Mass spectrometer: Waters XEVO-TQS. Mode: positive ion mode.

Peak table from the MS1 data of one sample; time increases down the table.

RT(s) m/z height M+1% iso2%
193 341.541 2.7e6 - -
193 305.372 2.4e6 - -
193 304.860 2.3e6 - -
193 305.564 1.7e6 - -
196 267.410 2.6e6 - -
196 341.989 1.9e6 - -
196 305.180 1.9e6 - -
196 178.486 1.6e6 - -
196 304.796 1.4e6 - -
196 422.456 1.3e6 - -
199 333.603 3.6e6 - -
199 359.786 2.2e6 - -
199 271.635 1.9e6 - -
199 305.116 1.8e6 - -
199 339.941 1.6e6 - -
199 179.703 1.6e6 - -
199 146.923 1.4e6 - -
199 180.279 1.1e6 - -
203 333.667 2.3e6 - -
203 339.685 2.2e6 - -
203 357.033 2.1e6 - -
203 339.749 2.1e6 - -
203 179.831 2.0e6 - -
203 395.122 2.0e6 - -
203 421.752 1.9e6 - -
203 421.880 1.9e6 - -
203 272.019 1.8e6 - -
203 139.049 1.7e6 - -
203 339.557 1.5e6 - -
203 272.275 1.5e6 - -
203 124.387 1.2e6 - -
206 341.797 3.1e6 - -
206 305.436 2.5e6 - -
206 268.370 1.9e6 - -
206 356.649 1.7e6 - -
206 356.713 1.6e6 - -
206 341.477 1.6e6 - -
206 343.718 1.6e6 - -
209 342.053 1.8e6 - -
209 341.605 1.5e6 - -
